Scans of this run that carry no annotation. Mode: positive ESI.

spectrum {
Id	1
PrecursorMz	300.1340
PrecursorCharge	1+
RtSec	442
mz        Int.
86.066    868
187.069   5829
215.156   3103
243.155   9984
243.879   1077
254.141   5956
255.040   733
270.992   606
272.065   4165
282.054   9999
283.009   1809
}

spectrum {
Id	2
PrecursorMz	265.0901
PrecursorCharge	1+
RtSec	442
mz        Int.
167.036   4724
169.021   2326
193.233   873
195.062   4262
206.081   956
208.120   999
211.139   2352
212.055   518
218.242   526
219.065   1629
220.042   1439
221.080   818
222.107   5820
223.113   9862
224.108   1054
235.082   9999
236.067   5117
237.034   8363
238.022   1661
246.062   803
247.126   6049
248.043   1175
}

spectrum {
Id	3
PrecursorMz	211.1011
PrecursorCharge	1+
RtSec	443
mz        Int.
167.066   559
168.107   757
169.022   7338
170.009   860
182.929   408
193.092   9999
194.102   1385
205.159   3164
206.091   2995
207.022   1854
}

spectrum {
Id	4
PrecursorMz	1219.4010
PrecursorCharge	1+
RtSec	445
mz        Int.
697.163   483
934.315   512
991.390   764
1072.359  684
1104.361  687
1122.395  904
1183.425  1088
1184.364  659
1191.414  1357
1192.440  707
1201.421  9999
1202.402  6005
1203.333  492
}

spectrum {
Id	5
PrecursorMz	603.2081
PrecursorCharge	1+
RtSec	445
mz        Int.
171.097   599
268.244   985
290.200   1055
318.157   2846
387.239   4877
388.230   983
415.196   9999
416.133   1435
431.035   674
500.127   521
506.185   3069
507.336   876
567.158   418
}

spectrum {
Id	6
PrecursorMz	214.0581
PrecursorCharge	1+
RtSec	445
mz        Int.
154.115   2334
168.136   9999
170.074   735
196.070   1163
}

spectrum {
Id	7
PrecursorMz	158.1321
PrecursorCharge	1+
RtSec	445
mz        Int.
117.007   1122
118.044   770
130.037   3410
130.975   1959
131.931   443
143.089   9999
143.929   421
}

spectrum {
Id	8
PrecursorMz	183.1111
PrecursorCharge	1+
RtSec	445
mz        Int.
69.979    1095
71.047    668
87.994    1035
126.105   591
153.179   4487
154.157   4738
155.116   9999
156.013   597
}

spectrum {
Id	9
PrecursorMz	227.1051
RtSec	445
mz        Int.
68.017    618
86.099    6552
153.109   2514
181.085   9999
182.044   1698
199.171   4282
209.168   3271
209.994   575
}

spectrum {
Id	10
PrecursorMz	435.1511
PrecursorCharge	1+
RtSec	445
mz        Int.
228.174   2184
278.175   3056
303.004   2145
305.258   2259
321.047   2452
333.040   4660
335.872   2959
361.253   4345
370.152   2030
372.969   2242
376.887   2240
389.101   3401
390.345   2228
391.376   6059
392.250   4448
393.138   2190
407.188   6093
408.151   3132
411.083   3042
416.192   6581
417.100   9433
418.134   9999
}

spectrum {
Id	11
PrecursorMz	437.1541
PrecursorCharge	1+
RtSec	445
mz        Int.
193.143   1587
211.062   3061
252.132   1703
278.119   1428
291.857   2127
309.016   1976
319.047   1478
323.245   1477
337.290   1608
339.140   1484
364.664   2942
376.098   1837
390.222   4748
391.134   4094
392.160   1786
407.227   1987
408.207   6923
409.150   5190
418.129   9999
419.048   9120
420.014   1634
430.141   3708
}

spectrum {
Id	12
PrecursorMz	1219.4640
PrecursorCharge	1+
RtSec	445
mz        Int.
697.270   585
935.310   477
991.321   557
1009.281  754
1015.363  422
1072.305  621
1104.280  823
1105.370  496
1122.271  795
1123.389  407
1157.190  417
1175.425  852
1183.376  1052
1184.332  1078
1191.461  1163
1192.399  570
1201.425  9999
1202.428  4541
1203.279  459
}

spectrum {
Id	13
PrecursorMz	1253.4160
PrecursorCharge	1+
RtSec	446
mz        Int.
576.263   720
594.282   1305
603.257   5175
604.358   1023
633.297   1359
640.310   1064
651.254   1684
697.250   1106
828.253   1201
829.312   1528
885.217   1179
895.303   937
1021.395  721
1037.348  1360
1047.355  3715
1048.304  1272
1065.368  9999
1066.356  4731
1083.350  2539
1084.379  1274
1235.325  869
1236.424  718
}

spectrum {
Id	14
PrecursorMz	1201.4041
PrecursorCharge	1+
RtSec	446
mz        Int.
494.197   734
731.192   563
919.348   790
973.351   543
974.370   713
976.343   1111
991.281   1610
992.106   600
1003.314  484
1047.503  687
1086.426  1714
1087.340  742
1104.354  4328
1105.325  2119
1156.234  595
1157.485  862
1158.355  742
1165.429  1013
1166.373  890
1173.449  1728
1183.369  9999
1184.417  5000
}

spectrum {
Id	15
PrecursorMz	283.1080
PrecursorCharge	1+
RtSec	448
mz        Int.
211.140   2378
223.113   1077
235.112   1850
236.107   558
237.115   472
239.074   9999
240.041   1853
247.076   2198
248.047   408
265.106   2490
266.099   491
}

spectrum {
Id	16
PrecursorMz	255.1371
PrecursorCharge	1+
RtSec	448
mz        Int.
97.058    1460
126.013   568
137.008   1044
155.984   1356
157.031   928
169.047   619
199.042   417
209.118   9999
210.040   2632
211.204   2531
212.110   950
224.038   493
225.083   573
226.220   2763
227.019   1247
228.118   1031
236.112   1742
237.169   4692
238.040   2213
}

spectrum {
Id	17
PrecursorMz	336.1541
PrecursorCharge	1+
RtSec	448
mz        Int.
143.063   3391
166.106   796
171.106   9999
189.121   955
223.128   2154
318.129   1764
}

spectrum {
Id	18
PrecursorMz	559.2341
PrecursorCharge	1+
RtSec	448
mz        Int.
207.113   1598
337.065   1664
372.019   3545
394.232   5214
395.232   1700
427.994   1529
444.088   2235
445.206   1929
446.140   3418
487.159   2281
514.044   3037
515.174   1593
522.087   1804
523.128   5385
524.150   3962
531.276   9999
532.156   3901
540.135   7441
541.269   7133
542.214   8827
550.760   2871
552.194   1670
}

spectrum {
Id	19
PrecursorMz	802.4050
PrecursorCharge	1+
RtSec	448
mz        Int.
577.247   3335
613.243   1158
631.364   971
657.273   1426
673.321   1096
686.986   976
688.266   1136
726.192   934
731.085   1011
735.446   3122
736.264   2052
765.291   9999
766.291   6513
767.231   2636
768.722   908
770.090   3425
774.658   1468
783.326   2600
784.333   7558
785.285   5268
792.220   1350
792.950   2053
}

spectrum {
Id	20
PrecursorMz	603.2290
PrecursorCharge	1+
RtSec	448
mz        Int.
189.140   753
268.238   409
290.124   781
291.123   408
318.161   1766
319.020   508
336.111   756
387.244   5458
388.280   1581
415.185   9999
416.215   2768
506.153   2340
507.036   401
517.191   598
547.092   646
557.221   657
567.209   629
586.495   669
}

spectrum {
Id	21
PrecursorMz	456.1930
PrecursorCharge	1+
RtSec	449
mz        Int.
171.052   1324
266.053   808
284.070   826
286.115   9999
287.220   1916
341.140   6005
342.146   918
399.238   1466
420.126   498
438.175   3315
439.223   632
}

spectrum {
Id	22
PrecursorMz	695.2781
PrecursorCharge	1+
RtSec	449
mz        Int.
353.108   1631
381.195   8168
524.179   437
534.299   707
551.288   6708
552.250   937
629.276   9350
630.220   1041
631.171   872
641.206   1332
642.281   614
647.325   542
659.269   9999
660.227   1575
677.324   2168
}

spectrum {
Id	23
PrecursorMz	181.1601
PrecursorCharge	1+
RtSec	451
mz        Int.
68.026    496
69.995    1255
86.093    5786
153.098   9999
154.068   468
}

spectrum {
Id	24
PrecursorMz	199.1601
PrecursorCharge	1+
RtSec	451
mz        Int.
68.026    1315
136.085   9999
137.052   1130
143.125   3208
153.087   8359
154.126   3916
170.020   440
171.118   5268
181.140   3584
182.055   944
}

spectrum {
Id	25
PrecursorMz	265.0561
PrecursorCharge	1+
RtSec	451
mz        Int.
166.080   1594
167.051   2223
169.089   3169
170.051   717
193.079   1077
195.038   2993
206.089   1208
208.112   784
211.101   2683
219.136   831
220.094   857
221.131   1213
222.110   5078
223.093   9999
224.078   1162
235.109   7831
236.104   7192
237.081   8354
238.035   1788
246.105   1454
247.162   7655
248.076   1305
}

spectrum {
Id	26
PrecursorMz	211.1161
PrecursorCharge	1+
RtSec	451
mz        Int.
134.059   404
167.067   1251
169.075   4990
170.036   1001
193.091   9999
194.081   1904
195.050   426
205.049   1625
206.126   2436
207.097   779
}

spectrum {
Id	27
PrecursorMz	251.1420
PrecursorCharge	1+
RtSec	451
mz        Int.
181.168   649
182.110   2973
183.102   839
195.132   941
197.125   9599
198.116   1380
206.070   501
207.071   878
208.064   1072
219.155   2622
220.133   4565
221.132   8227
222.106   1932
223.111   4887
224.054   1093
232.154   426
233.103   9999
234.102   2225
}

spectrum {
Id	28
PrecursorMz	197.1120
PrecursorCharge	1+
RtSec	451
mz        Int.
72.018    721
167.073   9999
168.016   811
169.089   6332
170.021   1148
185.071   2470
186.132   460
190.037   1921
191.008   1936
192.041   3654
193.196   1687
}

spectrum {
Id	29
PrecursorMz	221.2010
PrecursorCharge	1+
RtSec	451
mz        Int.
165.179   491
166.118   925
176.106   972
177.082   424
178.155   2507
179.205   500
181.096   940
182.030   1517
193.164   1661
194.037   608
195.182   462
203.121   917
204.080   2174
205.227   505
206.096   9999
207.050   2300
208.104   454
215.230   1931
216.073   3293
217.045   6562
218.071   9843
219.122   8515
}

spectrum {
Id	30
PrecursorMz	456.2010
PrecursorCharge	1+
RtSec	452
mz        Int.
244.047   500
270.118   407
286.185   1244
339.186   1285
381.146   2566
410.163   1128
428.229   4150
429.289   536
438.209   9999
439.214   1321
}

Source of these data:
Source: Trichophyton erinacei
Instrument: Orbitrap Fusion
Sample: extract: HP-20 resin, acetone eluate; material: culture broth extract; strain: IMI 101051; medium: Sabouraud dextrose broth
Study: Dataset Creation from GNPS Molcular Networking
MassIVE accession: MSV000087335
